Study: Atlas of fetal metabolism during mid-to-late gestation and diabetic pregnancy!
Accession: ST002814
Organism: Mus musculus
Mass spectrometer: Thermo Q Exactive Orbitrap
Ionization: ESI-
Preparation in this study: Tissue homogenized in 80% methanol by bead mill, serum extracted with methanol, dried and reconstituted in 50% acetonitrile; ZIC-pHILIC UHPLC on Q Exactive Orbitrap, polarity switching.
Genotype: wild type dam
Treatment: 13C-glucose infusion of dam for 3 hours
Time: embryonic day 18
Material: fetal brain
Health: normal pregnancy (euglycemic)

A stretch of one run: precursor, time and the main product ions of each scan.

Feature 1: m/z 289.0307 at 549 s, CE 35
{"peak_mz": [78.9572, 87.0069, 96.9442, 96.9676, 96.9947, 101.0224, 138.9780, 198.9992], "h": [18, 4, 2, 100, 2, 1, 5, 5]}

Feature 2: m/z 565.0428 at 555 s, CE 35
{"peak_mz": [78.9571, 96.9676, 111.0181, 158.9232, 210.9993, 241.0099, 272.9550, 280.0207, 323.0262, 384.9821], "h": [100, 59, 9, 19, 17, 23, 17, 9, 52, 9]}

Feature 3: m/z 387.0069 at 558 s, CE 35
{"peak_mz": [78.9571, 96.9404, 96.9676, 96.9913, 101.0223, 138.9780, 168.9884, 198.9991, 229.0099, 289.0309], "h": [13, 1, 100, 2, 1, 4, 3, 15, 1, 10]}

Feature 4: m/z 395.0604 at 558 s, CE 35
{"peak_mz": [88.9861, 96.9679, 125.0224, 187.0396, 205.0503, 263.0565, 296.8674, 305.0670, 322.0792, 323.0769], "h": [3, 2, 3, 26, 41, 2, 2, 2, 2, 100]}

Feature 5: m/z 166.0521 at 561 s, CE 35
{"peak_mz": [68.9939, 79.9554, 80.9633, 122.0306, 166.0521], "h": [15, 36, 3, 1, 100]}

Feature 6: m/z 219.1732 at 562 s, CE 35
{"peak_mz": [78.9573, 99.0066, 219.1734], "h": [1, 1, 100]}

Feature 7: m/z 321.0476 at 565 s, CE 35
{"peak_mz": [71.0120, 78.9570, 96.9676, 116.9351, 138.9778, 140.0092, 179.0537, 187.0394, 204.0538, 205.0504], "h": [15, 27, 76, 4, 7, 6, 7, 32, 9, 100]}

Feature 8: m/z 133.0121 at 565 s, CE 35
{"peak_mz": [71.0120, 72.0153, 72.9913, 73.9945, 87.0070, 89.0225, 115.0016, 115.0329, 116.0050, 133.0121], "h": [45, 6, 10, 1, 1, 7, 100, 2, 20, 37]}

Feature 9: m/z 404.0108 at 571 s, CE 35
{"peak_mz": [78.9571, 79.9553, 106.9786, 111.0179, 112.0217, 124.0052, 152.0002, 158.9232, 195.9899, 272.9550], "h": [17, 6, 4, 5, 2, 100, 89, 15, 12, 2]}

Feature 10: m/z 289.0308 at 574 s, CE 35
{"peak_mz": [71.0120, 78.9570, 87.0070, 96.9676, 123.8542, 131.0808, 132.0280, 173.1028, 199.0001, 211.0709], "h": [4, 19, 6, 100, 3, 7, 13, 6, 3, 3]}

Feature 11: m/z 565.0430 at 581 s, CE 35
{"peak_mz": [78.9572, 96.9676, 111.0181, 158.9233, 210.9992, 241.0099, 272.9552, 280.0200, 323.0265, 384.9814], "h": [100, 74, 11, 20, 16, 19, 19, 8, 57, 8]}

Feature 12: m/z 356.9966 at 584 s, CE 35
{"peak_mz": [78.9572, 96.9448, 96.9676, 96.9936, 138.9781, 168.9885, 198.9991, 259.0202], "h": [22, 1, 100, 2, 6, 5, 8, 24]}

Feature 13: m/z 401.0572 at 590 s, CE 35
{"peak_mz": [58.0281, 96.0071, 96.9581, 96.9910, 128.0331, 146.0437, 155.0441, 182.0436, 226.0336, 285.0707], "h": [6, 55, 12, 4, 100, 27, 15, 25, 12, 19]}

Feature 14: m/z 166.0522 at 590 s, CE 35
{"peak_mz": [68.9939, 79.9554, 80.9632, 122.0308, 122.9651, 166.0521], "h": [13, 39, 3, 1, 1, 100]}

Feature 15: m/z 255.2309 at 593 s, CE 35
{"peak_mz": [78.9572, 172.9609, 236.9006, 251.2063, 255.2308], "h": [7, 2, 4, 1, 100]}

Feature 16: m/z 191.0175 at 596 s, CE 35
{"peak_mz": [57.0329, 71.0121, 85.0276, 87.0069, 88.0104, 101.0224, 111.0069, 112.0103, 129.0171, 191.0175], "h": [8, 6, 26, 100, 4, 5, 80, 7, 7, 4]}

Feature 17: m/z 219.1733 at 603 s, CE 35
{"peak_mz": [219.0899, 219.1383, 219.1734, 219.2186, 219.2480], "h": [1, 1, 100, 1, 1]}

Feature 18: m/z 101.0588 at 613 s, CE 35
{"peak_mz": [56.9941, 60.9914, 73.0276, 99.0408, 101.0587], "h": [97, 52, 4, 3, 100]}

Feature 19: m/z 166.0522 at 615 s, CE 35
{"peak_mz": [68.9939, 75.0070, 78.9571, 79.9554, 80.9633, 122.0308, 122.9655, 140.9758, 166.0521], "h": [12, 1, 5, 38, 3, 1, 1, 1, 100]}

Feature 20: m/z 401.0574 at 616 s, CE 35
{"peak_mz": [58.0283, 96.0071, 96.9581, 102.0543, 128.0331, 146.0437, 155.0441, 182.0435, 226.0332, 285.0709], "h": [5, 51, 93, 4, 100, 28, 15, 25, 10, 18]}

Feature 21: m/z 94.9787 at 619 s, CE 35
{"peak_mz": [76.9681, 94.9786], "h": [100, 80]}

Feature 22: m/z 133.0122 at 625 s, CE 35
{"peak_mz": [59.0121, 71.0121, 72.0152, 72.9912, 89.0226, 90.9691, 103.0019, 115.0017, 116.0049, 133.0120], "h": [4, 40, 4, 9, 7, 5, 6, 100, 15, 37]}

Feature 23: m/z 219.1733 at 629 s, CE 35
{"peak_mz": [96.9581, 98.9538, 98.9620, 138.9354, 219.1734], "h": [5, 3, 1, 1, 100]}

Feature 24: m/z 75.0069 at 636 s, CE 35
{"peak_mz": [57.5791, 69.3736, 73.0276, 75.0069], "h": [2, 3, 2, 100]}

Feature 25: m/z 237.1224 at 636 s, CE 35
{"peak_mz": [59.0120, 78.9572, 94.9790, 96.9581, 96.9677, 166.0520, 193.1331, 222.1512, 237.1226], "h": [3, 10, 4, 5, 4, 18, 11, 3, 100]}

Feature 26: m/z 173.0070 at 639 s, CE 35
{"peak_mz": [85.0070, 85.0275, 86.0309, 111.0068, 112.0102, 129.0171, 130.0205, 154.9454, 154.9578], "h": [2, 100, 10, 20, 2, 13, 2, 5, 2]}

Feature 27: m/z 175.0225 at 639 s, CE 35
{"peak_mz": [78.9571, 86.0309, 87.0343, 88.0376, 112.0101, 113.0135, 115.0016, 130.0205, 131.0237, 156.9246], "h": [25, 100, 51, 4, 11, 18, 4, 9, 11, 7]}

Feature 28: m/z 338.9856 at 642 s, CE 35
{"peak_mz": [74.9772, 78.9572, 96.9676, 116.8512, 136.1191, 138.9782, 158.9235, 241.0097], "h": [3, 38, 62, 3, 3, 7, 5, 100]}

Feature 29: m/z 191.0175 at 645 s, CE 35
{"peak_mz": [57.0328, 85.0276, 86.0310, 87.0068, 88.0102, 111.0067, 111.0367, 112.0100, 129.0171, 191.0175], "h": [3, 30, 5, 49, 5, 100, 2, 17, 6, 6]}

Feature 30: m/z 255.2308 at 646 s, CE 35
{"peak_mz": [78.9571, 126.9861, 127.9900, 197.9583, 210.9967, 236.9002, 255.2308], "h": [4, 2, 3, 2, 3, 3, 100]}

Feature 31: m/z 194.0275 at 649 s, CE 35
{"peak_mz": [86.0310, 87.0069, 87.0343, 88.0102, 88.0377, 89.0136, 90.0169, 113.0135, 114.0168, 194.0275], "h": [11, 8, 43, 47, 11, 38, 7, 99, 100, 11]}

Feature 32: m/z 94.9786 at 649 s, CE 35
{"peak_mz": [76.9682, 94.9786], "h": [100, 81]}

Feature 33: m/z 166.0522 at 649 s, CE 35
{"peak_mz": [68.9939, 79.9554, 79.9758, 80.9633, 122.0308, 122.9652, 140.9759, 166.0521], "h": [12, 37, 1, 3, 1, 2, 1, 100]}

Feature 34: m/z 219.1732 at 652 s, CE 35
{"peak_mz": [219.0757, 219.1306, 219.1382, 219.1734, 219.2576], "h": [1, 1, 1, 100, 1]}

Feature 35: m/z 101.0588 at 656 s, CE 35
{"peak_mz": [56.9941, 57.0328, 60.9913, 73.0276, 99.0407, 101.0587], "h": [100, 2, 55, 2, 5, 82]}

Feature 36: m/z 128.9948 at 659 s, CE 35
{"peak_mz": [57.0328, 58.9921, 67.0171, 68.9939, 83.0480, 85.0276, 85.0641, 86.0310, 128.9947], "h": [3, 81, 6, 80, 4, 52, 3, 6, 100]}

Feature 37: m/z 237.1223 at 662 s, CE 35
{"peak_mz": [59.0120, 78.9571, 96.9674, 148.9805, 149.9852, 166.0523, 193.1319, 199.0117, 218.9082, 237.1224], "h": [2, 9, 3, 3, 3, 23, 12, 3, 5, 100]}

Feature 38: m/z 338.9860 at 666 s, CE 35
{"peak_mz": [78.9571, 96.9417, 96.9676, 138.9781, 150.9780, 158.9233, 168.9882, 176.9335, 222.9995, 241.0096], "h": [36, 2, 100, 5, 4, 8, 2, 6, 2, 26]}

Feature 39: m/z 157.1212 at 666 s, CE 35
{"peak_mz": [56.9971, 69.0328, 74.9922, 78.9571, 90.9694, 113.0587, 123.9439, 123.9530, 157.1213], "h": [2, 3, 3, 3, 57, 7, 2, 2, 100]}

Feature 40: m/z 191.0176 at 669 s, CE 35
{"peak_mz": [85.0276, 86.0310, 87.0069, 88.0101, 111.0068, 112.0101, 117.0174, 129.0172, 154.9963, 191.0175], "h": [34, 5, 41, 5, 100, 18, 7, 9, 5, 6]}

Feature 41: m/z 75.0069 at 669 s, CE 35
{"peak_mz": [53.2124, 55.7991, 58.5826, 63.0250, 72.9911, 73.0277, 75.0069], "h": [2, 2, 2, 2, 3, 3, 100]}

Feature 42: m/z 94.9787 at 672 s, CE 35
{"peak_mz": [76.9682, 94.9786], "h": [100, 80]}

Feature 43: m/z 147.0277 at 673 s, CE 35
{"peak_mz": [57.0328, 59.0122, 72.9914, 75.0070, 85.0276, 87.0068, 95.8838, 103.0576, 129.0173, 147.0276], "h": [16, 38, 20, 32, 65, 61, 17, 25, 53, 100]}

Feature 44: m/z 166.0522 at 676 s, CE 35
{"peak_mz": [60.9913, 68.9939, 79.9341, 79.9554, 80.9632, 122.0308, 122.9654, 140.9759, 166.0520], "h": [1, 9, 1, 35, 3, 1, 3, 1, 100]}

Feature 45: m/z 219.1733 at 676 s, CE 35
{"peak_mz": [78.9570, 219.1733], "h": [1, 100]}

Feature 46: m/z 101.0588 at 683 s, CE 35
{"peak_mz": [53.0567, 56.9941, 60.9913, 61.9945, 74.9920, 99.0407, 101.0588], "h": [1, 100, 56, 1, 3, 4, 72]}

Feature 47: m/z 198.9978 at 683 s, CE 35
{"peak_mz": [58.9921, 68.9939, 78.9573, 128.9948, 129.0340, 130.9764, 130.9906, 132.9823, 146.9853, 176.9398], "h": [23, 27, 7, 100, 2, 2, 2, 2, 16, 6]}

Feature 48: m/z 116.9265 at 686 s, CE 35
{"peak_mz": [55.0559, 59.0120, 60.9913, 72.9679, 73.0277, 74.9918, 97.0185, 99.0062, 99.9237, 116.9264], "h": [1, 1, 14, 5, 15, 3, 1, 1, 17, 100]}

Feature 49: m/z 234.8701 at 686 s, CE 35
{"peak_mz": [148.9814, 156.8926, 178.0975, 195.2060, 198.9024, 216.8609, 216.9139, 220.1448, 234.8701], "h": [3, 8, 2, 1, 1, 1, 2, 45, 100]}

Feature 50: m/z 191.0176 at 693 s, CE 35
{"peak_mz": [57.0329, 85.0276, 86.0309, 87.0068, 88.0102, 111.0067, 112.0101, 129.0171, 154.9964, 191.0176], "h": [3, 36, 5, 56, 5, 100, 19, 12, 2, 7]}

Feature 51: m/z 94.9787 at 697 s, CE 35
{"peak_mz": [76.9681, 94.9786], "h": [100, 78]}

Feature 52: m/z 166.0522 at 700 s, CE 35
{"peak_mz": [56.9940, 60.9913, 68.9939, 79.9554, 79.9758, 80.9633, 122.0307, 122.9654, 140.9761, 166.0521], "h": [1, 1, 12, 38, 1, 3, 1, 4, 2, 100]}

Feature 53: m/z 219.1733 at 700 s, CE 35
{"peak_mz": [78.9571, 219.1735], "h": [1, 100]}

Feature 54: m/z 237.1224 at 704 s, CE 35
{"peak_mz": [61.9865, 78.9570, 115.0017, 116.9268, 120.9945, 159.8917, 166.0520, 193.1322, 218.9090, 237.1224], "h": [4, 8, 5, 6, 6, 4, 18, 13, 5, 100]}

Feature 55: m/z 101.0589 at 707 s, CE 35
{"peak_mz": [56.9941, 60.9914, 71.0098, 74.9921, 99.0407, 101.0587], "h": [100, 60, 1, 2, 5, 76]}

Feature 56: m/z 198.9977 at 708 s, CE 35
{"peak_mz": [58.9921, 68.9939, 78.9569, 84.9988, 128.9947, 146.9854, 154.9586, 157.0961, 159.1116, 176.9396], "h": [20, 25, 4, 2, 100, 17, 2, 2, 7, 5]}

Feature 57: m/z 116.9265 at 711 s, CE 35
{"peak_mz": [60.9914, 72.9678, 73.0276, 99.9238, 116.9265], "h": [2, 1, 1, 18, 100]}

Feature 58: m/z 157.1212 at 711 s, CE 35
{"peak_mz": [67.9460, 74.9920, 78.9573, 90.9695, 113.0589, 113.0954, 116.9264, 138.9084, 157.1213], "h": [2, 9, 2, 100, 7, 3, 10, 3, 99]}

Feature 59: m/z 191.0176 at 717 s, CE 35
{"peak_mz": [57.0330, 85.0276, 86.0307, 87.0069, 88.0101, 111.0068, 112.0100, 129.0171, 173.0071, 191.0171], "h": [4, 32, 3, 62, 5, 100, 13, 8, 2, 6]}

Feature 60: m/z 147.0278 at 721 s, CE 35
{"peak_mz": [59.0123, 69.0509, 75.0068, 81.0354, 85.0277, 87.0067, 123.9017, 129.0168, 147.0270], "h": [23, 18, 23, 19, 32, 54, 21, 33, 100]}

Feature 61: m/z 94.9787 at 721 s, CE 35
{"peak_mz": [76.9681, 94.9786], "h": [100, 81]}

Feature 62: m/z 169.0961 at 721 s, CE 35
{"peak_mz": [56.0573, 78.9572, 87.0503, 96.9675, 125.0954, 142.1214, 169.0963], "h": [5, 23, 6, 9, 19, 11, 100]}

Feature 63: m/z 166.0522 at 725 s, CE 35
{"peak_mz": [60.9914, 68.9939, 79.9554, 80.9633, 122.0311, 122.9654, 140.9758, 166.0521], "h": [1, 9, 36, 3, 1, 4, 2, 100]}

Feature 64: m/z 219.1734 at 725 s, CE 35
{"peak_mz": [78.9570, 219.1735], "h": [1, 100]}

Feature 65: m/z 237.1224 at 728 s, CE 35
{"peak_mz": [61.9866, 78.9573, 81.1010, 96.9677, 116.9267, 166.0523, 193.1326, 218.9079, 237.1225], "h": [4, 5, 2, 2, 8, 23, 14, 6, 100]}

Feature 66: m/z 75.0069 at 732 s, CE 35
{"peak_mz": [50.9555, 64.1857, 66.9269, 67.5972, 69.8205, 72.9914, 73.0277, 75.0069], "h": [2, 2, 2, 2, 2, 6, 4, 100]}

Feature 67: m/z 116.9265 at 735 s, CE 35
{"peak_mz": [60.9914, 72.9680, 73.0275, 99.9238, 100.9243, 116.9265], "h": [2, 1, 1, 19, 1, 100]}

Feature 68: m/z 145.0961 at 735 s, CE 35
{"peak_mz": [56.9941, 83.0483, 100.9239, 101.0585, 102.0539, 145.0960], "h": [2, 1, 1, 1, 1, 100]}

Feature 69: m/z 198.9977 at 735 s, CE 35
{"peak_mz": [58.9921, 68.9939, 78.9571, 128.9947, 130.9908, 143.0805, 146.9854, 154.9577, 176.9403], "h": [22, 24, 2, 100, 2, 3, 17, 2, 1]}

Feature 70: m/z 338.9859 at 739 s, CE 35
{"peak_mz": [78.9572, 96.9676, 158.9236, 241.0089], "h": [42, 100, 15, 31]}

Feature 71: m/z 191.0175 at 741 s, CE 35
{"peak_mz": [57.0329, 71.0120, 85.0275, 86.0310, 87.0068, 88.0102, 111.0067, 112.0101, 129.0171, 191.0175], "h": [4, 2, 30, 5, 59, 6, 100, 19, 7, 6]}

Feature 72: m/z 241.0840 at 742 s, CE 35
{"peak_mz": [53.9780, 78.9570, 96.9677, 110.0229, 111.0262, 131.9768, 145.0961, 206.1034, 220.2020, 225.0243], "h": [3, 39, 45, 14, 11, 4, 100, 4, 4, 4]}

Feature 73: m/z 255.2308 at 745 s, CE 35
{"peak_mz": [66.0189, 66.4218, 91.2421, 132.3506, 165.7420, 166.5030, 169.3791, 237.8664, 255.2309], "h": [1, 1, 3, 2, 1, 1, 1, 2, 100]}

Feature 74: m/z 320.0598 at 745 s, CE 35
{"peak_mz": [86.0228, 109.9923, 110.0227, 111.0067, 128.0331, 146.0436, 172.0593, 196.0591, 216.0493, 240.0492], "h": [5, 2, 100, 10, 22, 3, 7, 4, 2, 6]}

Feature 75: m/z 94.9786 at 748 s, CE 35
{"peak_mz": [76.9681, 77.9677, 94.9786], "h": [100, 1, 83]}

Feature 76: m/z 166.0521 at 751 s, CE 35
{"peak_mz": [65.0919, 68.9939, 79.9354, 79.9554, 80.9633, 122.0309, 166.0521], "h": [1, 15, 1, 35, 2, 1, 100]}

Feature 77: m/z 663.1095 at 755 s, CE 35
{"peak_mz": [110.0228, 111.0068, 166.0463, 168.0256, 192.0257, 194.0413, 212.9996, 220.0209, 238.0321, 342.0416], "h": [5, 9, 16, 30, 8, 57, 5, 5, 100, 30]}

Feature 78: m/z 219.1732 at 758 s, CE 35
{"peak_mz": [145.0962, 215.0335, 219.1734], "h": [1, 1, 100]}

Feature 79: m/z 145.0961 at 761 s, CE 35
{"peak_mz": [56.9941, 60.9914, 71.0483, 83.0484, 100.9237, 100.9839, 101.0587, 102.0540, 128.0332, 145.0961], "h": [4, 1, 1, 1, 1, 1, 1, 9, 5, 100]}

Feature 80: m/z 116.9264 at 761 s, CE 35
{"peak_mz": [60.9914, 72.9678, 73.0277, 74.9920, 99.9238, 116.9265], "h": [5, 2, 5, 1, 16, 100]}

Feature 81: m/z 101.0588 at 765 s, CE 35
{"peak_mz": [56.9941, 57.0327, 60.9914, 65.0617, 73.0278, 85.9216, 99.0407, 101.0588], "h": [100, 2, 54, 2, 3, 1, 3, 97]}

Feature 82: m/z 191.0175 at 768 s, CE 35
{"peak_mz": [57.0329, 85.0276, 86.0307, 87.0068, 88.0101, 110.9746, 111.0067, 112.0101, 129.0170, 191.0175], "h": [3, 31, 4, 58, 6, 2, 100, 17, 7, 6]}

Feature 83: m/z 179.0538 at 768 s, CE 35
{"peak_mz": [62.9827, 87.0068, 90.9214, 99.0064, 108.9323, 115.9339, 117.0169, 161.0434, 171.0002, 179.0542], "h": [22, 84, 32, 22, 53, 24, 25, 100, 28, 98]}

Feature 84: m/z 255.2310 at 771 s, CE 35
{"peak_mz": [78.9569, 103.8616, 115.0020, 120.8978, 139.0736, 175.0224, 223.0112, 236.9056, 237.8682, 255.2307], "h": [1, 1, 2, 1, 2, 6, 1, 2, 2, 100]}

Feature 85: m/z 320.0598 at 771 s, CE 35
{"peak_mz": [86.0228, 110.0227, 111.0067, 128.0332, 146.0435, 152.0702, 172.0593, 196.0591, 216.0494, 240.0494], "h": [5, 100, 10, 21, 2, 2, 7, 3, 2, 7]}

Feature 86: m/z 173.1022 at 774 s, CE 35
{"peak_mz": [114.0540, 131.0375, 131.0804, 131.1177, 132.0842, 154.9453, 155.9447, 156.0757, 173.1021], "h": [2, 1, 100, 1, 3, 21, 3, 4, 5]}

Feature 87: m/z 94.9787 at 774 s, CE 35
{"peak_mz": [76.9681, 94.9786], "h": [100, 74]}

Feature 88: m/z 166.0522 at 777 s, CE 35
{"peak_mz": [60.9913, 68.9939, 79.9554, 80.9632, 122.0308, 122.9655, 140.9758, 166.0521], "h": [1, 10, 35, 3, 1, 3, 2, 100]}

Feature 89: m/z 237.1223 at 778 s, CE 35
{"peak_mz": [61.9865, 78.9568, 83.8807, 116.9262, 166.0523, 182.8224, 193.1325, 210.2340, 218.9102, 237.1223], "h": [2, 1, 2, 2, 13, 1, 13, 2, 2, 100]}

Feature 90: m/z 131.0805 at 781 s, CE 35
{"peak_mz": [61.7612, 76.5060, 87.0432, 118.4442, 131.0804], "h": [2, 2, 9, 2, 100]}

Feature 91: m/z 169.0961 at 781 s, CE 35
{"peak_mz": [65.9270, 66.9944, 71.0121, 77.8925, 78.9571, 96.9679, 125.0948, 142.1220, 169.0961], "h": [3, 4, 14, 3, 6, 4, 9, 7, 100]}

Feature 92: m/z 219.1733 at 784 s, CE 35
{"peak_mz": [219.0754, 219.0986, 219.1734, 219.2160, 219.2573], "h": [1, 1, 100, 1, 1]}

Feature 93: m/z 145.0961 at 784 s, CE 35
{"peak_mz": [56.9941, 60.9913, 71.0484, 83.0483, 100.9237, 100.9836, 101.0587, 102.0537, 113.0950, 145.0961], "h": [13, 2, 3, 4, 3, 2, 5, 2, 1, 100]}

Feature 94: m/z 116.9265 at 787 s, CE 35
{"peak_mz": [59.0121, 60.9914, 72.9678, 73.0276, 74.9918, 99.0067, 99.9238, 100.9240, 116.9265], "h": [1, 5, 2, 4, 1, 1, 18, 1, 100]}

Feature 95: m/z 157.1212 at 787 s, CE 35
{"peak_mz": [74.9919, 90.9694, 113.0593, 116.9262, 134.9707, 157.1212], "h": [7, 77, 5, 2, 2, 100]}

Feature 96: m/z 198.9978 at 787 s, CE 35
{"peak_mz": [58.9921, 68.9939, 78.9570, 128.9544, 128.9948, 130.9905, 146.9854, 154.9576, 176.9401, 184.1684], "h": [20, 25, 2, 2, 100, 3, 18, 4, 4, 2]}

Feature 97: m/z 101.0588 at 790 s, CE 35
{"peak_mz": [56.9941, 60.9914, 61.9865, 66.0394, 73.0274, 74.9918, 99.0407, 101.0588], "h": [100, 66, 3, 1, 2, 3, 5, 86]}

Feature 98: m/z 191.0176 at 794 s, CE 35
{"peak_mz": [57.0328, 71.0120, 85.0276, 87.0068, 88.0098, 111.0068, 112.0099, 129.0170, 164.9374, 191.0173], "h": [8, 4, 31, 88, 3, 100, 15, 8, 3, 5]}

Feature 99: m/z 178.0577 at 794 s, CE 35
{"peak_mz": [71.0120, 78.9572, 87.0066, 90.9217, 94.9911, 99.0066, 108.9324, 134.9715, 156.9203, 161.0439], "h": [35, 79, 90, 36, 45, 55, 78, 35, 37, 100]}

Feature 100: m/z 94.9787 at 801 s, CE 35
{"peak_mz": [76.9681, 77.9677, 94.9786], "h": [100, 1, 77]}
